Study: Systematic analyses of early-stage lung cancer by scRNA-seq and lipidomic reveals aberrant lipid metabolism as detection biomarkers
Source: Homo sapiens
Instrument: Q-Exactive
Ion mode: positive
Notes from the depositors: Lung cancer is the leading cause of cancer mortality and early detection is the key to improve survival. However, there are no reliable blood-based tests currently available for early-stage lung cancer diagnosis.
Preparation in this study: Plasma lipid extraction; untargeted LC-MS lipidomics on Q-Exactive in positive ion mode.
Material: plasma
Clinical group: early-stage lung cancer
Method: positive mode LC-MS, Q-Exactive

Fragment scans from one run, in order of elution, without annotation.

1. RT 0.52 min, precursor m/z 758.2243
73.0476:46 91.0583:69 149.0450:14 167.0554:45 184.0739:33 225.0435:30 239.0950:32 299.0625:100 300.0645:14 344.9782:26 355.0715:13 359.0300:23 429.0904:26 503.1093:37

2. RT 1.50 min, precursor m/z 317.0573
91.9326:2 102.1283:2 187.0669:2 231.0563:44 232.0593:4 243.0560:6 261.0673:1 271.0507:1 289.0619:43 290.0665:2 317.0569:100

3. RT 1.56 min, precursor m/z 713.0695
71.0379:21 88.0642:24 177.0439:96 179.0410:100 181.0382:27 283.0504:35 285.0476:82 287.0447:47 289.0419:11 336.0545:19 338.0505:53 340.0484:57 391.0542:13 393.0522:20

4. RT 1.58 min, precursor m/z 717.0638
71.0379:15 88.0644:18 90.0614:16 91.9285:9 91.9340:9 177.0440:48 179.0411:100 181.0382:54 285.0482:53 287.0447:83 289.0410:51 338.0521:32 340.0480:68 342.0446:49

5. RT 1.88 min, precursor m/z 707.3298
59.0614:20 91.9300:9 152.0705:3 194.0820:7 373.1394:24 388.1635:20 403.1874:100 404.1923:13 492.2152:23 524.2443:18 555.2603:4 556.2654:7 611.2537:13 643.2776:6

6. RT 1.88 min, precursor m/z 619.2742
59.0613:26 321.1317:100 321.1704:2 322.1354:12

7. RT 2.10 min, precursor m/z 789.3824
91.9337:7 184.0739:3 326.0868:13 375.1800:10 437.1949:100 438.1980:16

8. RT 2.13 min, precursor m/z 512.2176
55.0218:5 83.0500:38 113.0004:10 165.0316:15 181.0266:15 189.0317:13 195.0424:100 245.0943:5 313.1207:9 369.1837:7 439.1294:32 440.1328:5 495.1923:97 496.1959:15

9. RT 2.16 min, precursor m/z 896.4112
83.0500:10 117.0106:10 119.0862:35 135.0811:10 175.0157:12 181.0267:6 331.1313:28 377.0928:10 387.1942:16 409.1186:7 415.2139:13 433.1553:30 465.1818:100 466.1863:12

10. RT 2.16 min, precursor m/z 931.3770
195.0424:2 437.1950:13 438.1992:2 517.1743:100 518.1774:14

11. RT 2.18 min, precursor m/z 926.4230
83.0500:19 107.0859:4 119.0861:42 135.0808:12 165.0316:5 181.0266:9 189.0318:6 195.0424:36 313.1221:8 369.1833:8 415.2137:18 439.1295:26 495.1926:100 496.1971:14

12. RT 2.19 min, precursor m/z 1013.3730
127.0158:6 189.0321:2 487.1631:47 488.1682:8 517.0942:3 517.1741:97 518.1784:30 519.1871:36 520.1888:3 549.2004:100 550.2060:15

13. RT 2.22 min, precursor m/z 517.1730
60.0818:5 102.1285:100 103.1317:9 195.0428:2 517.1746:79

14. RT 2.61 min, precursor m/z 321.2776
57.0707:5 69.0706:2 88.1128:2 111.1174:2 127.0732:2 139.0737:7 195.1386:12 209.1516:100 210.1535:6 211.0974:15 303.1381:8 304.1388:6 305.1318:10 321.2769:62

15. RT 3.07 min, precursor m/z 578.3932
59.0614:5 60.0818:2 86.0973:13 104.1077:3 125.0004:6 184.0740:100 185.0780:3 520.3416:25 521.3456:5

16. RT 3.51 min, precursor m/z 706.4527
57.0708:4 59.0613:5 91.9299:4 132.1389:3 203.1072:13 259.1699:100 260.1732:11

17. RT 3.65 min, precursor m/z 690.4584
57.0709:4 59.0612:3 91.9293:3 188.0836:2 203.1074:17 259.1700:100 260.1729:12 331.0865:2 673.2795:3

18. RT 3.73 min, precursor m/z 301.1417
91.9336:2 102.0922:4 106.0658:11 163.9664:2 282.2795:4 291.8615:2 301.1427:100

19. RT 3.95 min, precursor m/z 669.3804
59.0614:100 73.0294:3 75.1054:2 88.1127:3 91.9313:21 104.1079:3 104.8709:3 199.1826:4 262.1214:3 530.5045:3 611.3303:11 669.3848:22

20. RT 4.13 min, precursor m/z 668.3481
57.0707:15 83.0498:16 91.9315:37 147.1173:21 239.0488:6 337.0255:65 393.0875:20 469.1190:14 525.1840:43 581.2441:85 582.2463:21 637.3060:100 638.3099:26 668.3477:23

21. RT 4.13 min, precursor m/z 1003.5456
91.9278:2 91.9338:3 367.2468:30 368.2504:3 659.2889:100 660.2915:24

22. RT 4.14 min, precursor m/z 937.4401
91.9298:4 292.0351:4 300.1485:5 301.1422:100 302.1449:7 304.2363:5 312.9955:5 606.8912:5 659.2910:91 660.2917:21 684.3668:5

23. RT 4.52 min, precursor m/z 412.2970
59.0613:20 88.1127:4 376.3195:100 377.3233:21 412.2967:26

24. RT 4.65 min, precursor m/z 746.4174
57.0707:6 71.0499:7 83.0499:33 91.9287:6 101.0604:6 189.0318:100 190.0351:5 241.0631:41 242.0664:2 245.0943:54 401.2097:83 402.2118:13 701.3591:63 702.3605:16

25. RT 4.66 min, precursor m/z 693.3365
59.0613:100 91.9302:15 118.1431:2 184.9008:2 189.0321:4 487.1601:4 693.3326:41

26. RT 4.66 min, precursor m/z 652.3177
57.0708:3 59.0613:3 83.0500:19 88.1125:3 91.9284:4 91.9340:5 249.0321:3 305.0947:16 349.2521:3 361.1562:4 486.9003:2 579.2234:4 635.2919:100 636.2946:25

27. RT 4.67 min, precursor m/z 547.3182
59.0614:3 71.0863:3 86.0971:5 91.9298:4 102.1285:3 104.1073:3 146.9818:9 185.0715:14 229.0614:50 230.0650:3 261.0876:100 262.0908:9 341.3063:4 487.2801:3

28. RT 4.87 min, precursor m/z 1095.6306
91.9286:3 184.0738:5 427.3043:100 428.3082:11 691.3152:39 692.3187:10

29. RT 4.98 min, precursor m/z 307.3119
91.9314:4 112.0519:1 149.0237:10 203.0118:1 307.3116:100

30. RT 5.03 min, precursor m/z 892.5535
73.0289:3 91.9280:10 91.9339:9 104.1071:3 163.0394:60 184.0746:3 203.1075:20 219.1023:100 219.1749:10 259.1699:99 260.1736:13 286.0773:3 390.2242:3 892.5547:5

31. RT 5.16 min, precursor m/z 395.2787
59.0614:76 91.9284:2 91.9341:2 395.2781:100

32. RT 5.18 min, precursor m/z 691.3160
59.0613:21 91.9186:4 91.9311:5 200.9899:5 227.1950:6 380.4123:5 413.2675:6 518.1487:5 551.6719:5 623.5664:5 691.3119:100

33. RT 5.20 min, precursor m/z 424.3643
88.1129:100 89.1161:3

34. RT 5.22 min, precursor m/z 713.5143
57.0708:3 59.0614:69 60.0646:4 91.9296:4 99.0270:6 147.1179:2 301.2126:18 401.2455:14 435.2907:7 541.1613:5 597.2235:5 653.2844:12 654.2880:3 713.5146:100

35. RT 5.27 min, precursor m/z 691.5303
64.0035:1 85.1061:1 91.9278:1 91.9329:4 181.0265:3 184.0742:2 379.2634:5 397.0284:1 453.2995:5 483.9013:1 505.1690:2 691.5298:100

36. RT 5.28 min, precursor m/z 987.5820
184.0741:10 219.1754:6 692.3571:4 873.4373:6 874.4456:10 875.4609:6 885.5174:10 912.5034:9 913.5088:100 914.5143:48 931.5225:12 969.5585:4 970.5766:8 987.5831:21

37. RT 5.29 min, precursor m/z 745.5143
59.0613:18 295.1946:19 313.2058:100 314.2098:10 331.2162:46 332.2192:5 369.2333:10 387.2418:11 415.2378:48 416.2447:7 607.4608:6 625.4697:5 699.5106:5

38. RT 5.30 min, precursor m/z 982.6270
163.0395:4 184.0741:5 188.0838:4 203.1073:20 219.1022:7 219.1753:2 259.1699:100 260.1733:10 555.2239:3

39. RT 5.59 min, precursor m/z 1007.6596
71.0738:2 86.0972:26 91.9307:19 125.0002:14 184.0739:100 185.0769:4 628.0884:2 750.5864:2 755.6579:2 762.1432:2

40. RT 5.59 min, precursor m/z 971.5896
86.0974:5 107.9564:4 125.0005:4 184.0739:22 219.1750:4 259.1704:3 301.1797:3 369.2032:7 385.2024:3 443.2419:4 529.2781:8 693.3972:7 719.4202:4 971.5880:100

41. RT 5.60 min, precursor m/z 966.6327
184.0739:4 188.0836:4 203.1071:22 259.1697:100 260.1730:12

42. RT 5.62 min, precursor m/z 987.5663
86.0972:14 91.9328:8 125.0006:3 184.0740:46 219.1753:2 224.9911:2 307.9684:2 554.0891:2 650.1385:2 660.9755:2 802.7791:2 913.5015:3 954.5866:3 987.5644:100

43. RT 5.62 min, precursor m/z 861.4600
83.0498:23 148.1124:100 159.0204:13 184.0740:22 189.0318:45 191.1184:16 241.0632:14 245.0948:38 301.1563:15 371.1994:20 401.2117:35 419.2206:13 671.3453:50 672.3501:19

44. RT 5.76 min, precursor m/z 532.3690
59.0614:100 73.0291:4 81.0707:2 88.1126:3 91.9295:6 91.9346:2 98.0971:3 156.1391:4 174.1495:8 473.2936:2

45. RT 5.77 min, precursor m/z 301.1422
102.0920:5 106.0657:6 283.1761:2 301.1422:100

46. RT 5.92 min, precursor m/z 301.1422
85.8849:1 102.0919:2 106.0658:8 179.8154:1 301.1422:100

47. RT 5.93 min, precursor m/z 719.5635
59.0613:26 91.9298:21 143.8230:5 318.8935:6 380.4117:5 392.9863:5 510.5733:6 719.5649:100

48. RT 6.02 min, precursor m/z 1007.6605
86.0972:13 91.9281:19 91.9343:26 125.0005:9 138.9381:7 184.0739:100 219.1015:22 219.1744:10 259.1699:24 425.1643:7 639.6409:7 868.7792:7 933.5833:13 1007.6589:12

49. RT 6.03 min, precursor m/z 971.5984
86.0971:25 125.0002:14 184.0740:100 219.1750:11 857.4420:12 858.4530:12 859.4468:5 869.5089:13 870.5151:4 896.5015:6 897.5110:75 898.5168:37 953.5604:4 971.5890:19

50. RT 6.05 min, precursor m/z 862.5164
60.0816:2 86.0973:23 91.9312:8 125.0000:12 184.0740:100 185.0771:3 862.5145:13

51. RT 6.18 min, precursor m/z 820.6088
59.0613:3 60.0816:4 86.0973:21 91.9320:11 125.0000:8 184.0740:100 784.5794:4 802.5992:8 820.6030:3

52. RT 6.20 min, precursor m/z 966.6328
91.9303:9 163.0396:2 184.0737:7 188.0839:2 203.1074:16 219.1023:4 219.1749:4 259.1699:100 260.1734:11

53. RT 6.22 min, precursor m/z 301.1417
56.9468:1 74.8833:1 91.9309:3 93.0581:2 102.0919:4 106.0656:10 301.1424:100

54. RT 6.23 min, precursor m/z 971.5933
86.0974:24 91.9328:7 125.0001:10 184.0740:100 219.1755:12 301.1798:7 369.2053:8 443.2421:3 896.5361:4 897.5192:3 923.5583:4 938.5864:12 939.5878:11 971.5900:59

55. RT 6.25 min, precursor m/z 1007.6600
86.0972:27 91.9322:27 125.0003:10 184.0743:100 304.3176:7 329.9128:6 399.0872:8 558.4193:7 760.1140:8

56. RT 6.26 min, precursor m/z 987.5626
71.0739:5 86.0971:31 91.9291:6 125.0006:16 138.1388:5 184.0740:100 674.8134:5 705.0067:5 712.1223:5 762.9021:5 822.0312:5 954.5639:20 955.5607:8 987.5662:61

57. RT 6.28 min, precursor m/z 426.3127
59.0614:4 88.1129:15 89.1161:4 91.9325:2 376.3198:7 390.3356:100 391.3390:16 426.3120:33

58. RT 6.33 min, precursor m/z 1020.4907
71.0739:2 86.0973:23 91.9321:7 104.1077:3 125.0004:14 184.0741:100 185.0771:4 961.3481:3 1020.4913:18

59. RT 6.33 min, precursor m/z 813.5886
59.0613:10 91.9310:35 184.0739:11 301.1418:9 310.9285:6 333.4050:5 412.7727:6 413.2670:100 414.2723:23 423.3073:10 464.4015:6 480.5187:6 567.5182:6 641.1761:8

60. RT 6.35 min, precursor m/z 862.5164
60.0819:4 86.0972:19 125.0004:12 184.0740:100 185.0774:4 862.5129:12

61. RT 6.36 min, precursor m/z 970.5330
71.0737:2 86.0973:21 91.9321:8 125.0003:16 184.0740:100 185.0771:6 897.5069:3 970.5385:18

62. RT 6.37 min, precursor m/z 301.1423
91.9287:2 102.0921:2 106.0656:6 301.1420:100

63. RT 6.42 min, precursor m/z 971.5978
71.0737:2 86.0972:23 91.9316:13 104.1077:2 125.0006:16 184.0739:100 185.0776:4 219.1739:4 491.9346:2 740.5020:2 858.4518:3 897.5217:22 898.5141:12 938.5748:4

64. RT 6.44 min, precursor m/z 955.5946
86.0973:8 91.9321:5 125.0005:6 184.0740:32 219.1751:9 259.1699:1 301.1788:5 369.2031:7 427.2466:1 443.2418:2 677.4017:6 703.4219:3 899.5297:1 955.5929:100

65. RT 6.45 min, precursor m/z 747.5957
59.0612:14 83.0668:3 91.9291:6 213.9869:3 278.8970:3 471.8090:4 747.5951:100

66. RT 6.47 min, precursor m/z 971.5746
86.0972:13 91.9316:7 107.9542:3 125.0005:7 184.0739:64 185.0773:3 219.1764:3 857.4462:2 858.4517:3 869.5090:2 897.5145:23 898.5117:10 938.5895:2 971.5694:100

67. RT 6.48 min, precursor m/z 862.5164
60.0815:3 86.0972:19 91.9290:5 91.9342:2 125.0002:11 184.0739:100 862.5131:16

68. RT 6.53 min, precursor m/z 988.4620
71.0738:3 86.0972:27 91.9305:2 125.0001:10 184.0739:100 185.0775:6 697.4981:5 914.5056:2 952.5241:3 953.5660:5 988.4492:23

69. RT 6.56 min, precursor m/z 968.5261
86.0973:19 125.0003:12 184.0740:100 185.0771:5 203.1068:3 219.1024:2 259.1700:12 260.1731:6 968.5327:12

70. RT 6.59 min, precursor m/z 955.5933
71.0735:2 86.0972:22 125.0003:12 184.0740:100 185.0774:5 219.1748:9 259.1701:2 301.1777:4 369.2054:6 427.2486:3 443.2437:3 677.4011:5 703.4247:2 955.5952:82

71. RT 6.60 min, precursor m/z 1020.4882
86.0973:23 98.9847:2 104.1076:2 125.0003:12 184.0740:100 185.0776:6 259.1702:3 1020.4871:23

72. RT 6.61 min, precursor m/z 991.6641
71.0737:5 86.0972:28 91.9296:6 125.0004:12 184.0740:100 185.0776:6 699.5125:9 700.5190:4 954.5349:4 956.5337:4

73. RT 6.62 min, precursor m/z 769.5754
91.9320:3 163.0156:2 184.0738:5 329.2437:22 330.2463:3 343.2612:2 371.2540:1 411.3138:1 428.2827:1 429.2769:17 430.2828:2 463.3228:10 503.3160:3 769.5776:100

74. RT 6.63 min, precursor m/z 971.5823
86.0973:21 98.9848:2 104.1076:2 125.0004:15 184.0740:100 185.0776:7 219.1747:4 858.4404:2 859.4655:2 896.5151:2 897.5158:13 898.5164:7 938.5792:3 971.5811:24

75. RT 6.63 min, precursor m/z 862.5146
60.0818:4 86.0973:21 125.0003:10 184.0740:100 185.0773:3 862.5166:10

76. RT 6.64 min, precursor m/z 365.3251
63.0424:2 81.0529:3 88.1128:1 91.9304:3 99.0636:14 143.0652:1 151.8986:1 291.2882:2 347.3133:1 365.3248:100

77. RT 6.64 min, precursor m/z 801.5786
56.9656:3 149.0121:4 323.2261:29 341.2372:100 342.2400:12 359.2478:29 360.2518:5 397.2637:8 415.2747:7 443.2690:49 444.2720:5 663.5232:5 681.5400:4 755.5717:7

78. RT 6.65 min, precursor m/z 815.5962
86.0970:4 98.9759:4 184.0740:12 323.2259:26 341.2372:100 342.2404:10 359.2481:32 360.2501:4 397.2646:6 415.2747:8 457.2848:61 458.2903:8 631.4896:4 663.5234:5

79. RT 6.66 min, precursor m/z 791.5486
184.0740:9 323.2260:28 341.2373:100 342.2407:11 359.2478:30 360.2510:4 397.2636:8 415.2745:12 433.2395:9 663.5255:7 681.5380:7 755.5720:8 756.5744:3 791.5507:3

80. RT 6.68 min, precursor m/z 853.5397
86.0970:5 131.0025:10 149.0128:14 172.9538:4 184.0746:12 228.9690:30 246.9800:33 323.2268:7 341.2370:39 342.2429:5 359.2471:11 495.2322:100 496.2363:15 853.5351:3

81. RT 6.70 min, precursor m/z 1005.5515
86.0973:7 91.9324:6 125.0002:4 184.0739:25 259.1700:6 706.3686:2 969.5731:100 970.5772:43

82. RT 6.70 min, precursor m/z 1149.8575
91.9310:6 184.0743:12 323.2258:23 341.2373:100 342.2414:11 359.2481:32 397.2640:16 415.2738:12 663.5243:7 681.5360:6 755.5725:33 756.5750:11 791.5499:38 792.5515:11

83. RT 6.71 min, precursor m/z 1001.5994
86.0973:2 184.0739:7 203.1071:7 259.1699:34 260.1729:6 381.2975:3 643.2941:100 644.2974:22

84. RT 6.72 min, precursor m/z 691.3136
60.9722:3 91.9319:13 95.8870:3 160.9310:3 226.8679:3 500.6579:3 541.8273:3 613.4517:3 650.1432:5 691.3141:100

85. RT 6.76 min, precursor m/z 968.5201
86.0973:21 91.9330:3 104.1076:2 125.0004:12 184.0740:100 185.0772:5 203.1070:2 259.1697:10 260.1727:5 930.5334:2 931.5449:2 932.5463:5 968.5157:10

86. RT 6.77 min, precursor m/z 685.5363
327.2280:2 643.2941:58 644.2975:100 645.3000:22

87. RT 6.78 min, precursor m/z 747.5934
61.0624:2 83.0502:2 83.0669:3 91.9312:12 106.9365:2 184.0743:7 195.0437:3 213.0541:2 481.3334:3 551.3192:2 702.5042:2 747.5944:100

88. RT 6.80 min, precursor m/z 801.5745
91.9280:5 91.9339:5 184.0737:7 323.2260:29 324.2297:3 341.2373:100 342.2408:10 359.2474:35 397.2633:11 415.2733:8 443.2694:44 444.2719:7 663.5247:3 755.5641:3

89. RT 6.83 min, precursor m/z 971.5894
71.0736:2 86.0973:24 91.9325:5 125.0004:12 184.0739:100 185.0777:6 219.1749:7 369.2035:2 858.4417:2 896.5161:2 897.5155:19 898.5263:9 938.5842:5 971.5938:26

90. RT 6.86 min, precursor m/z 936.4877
86.0973:28 91.9314:6 125.0005:13 184.0740:100 185.0776:4 198.0899:3 936.4926:18

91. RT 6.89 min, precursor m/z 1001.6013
86.0972:32 91.9332:10 104.1079:2 125.0003:14 184.0741:89 198.0911:9 272.3307:3 394.3865:2 474.8628:3 542.2921:3 573.9689:3 643.1854:3 643.2939:100 644.2986:19
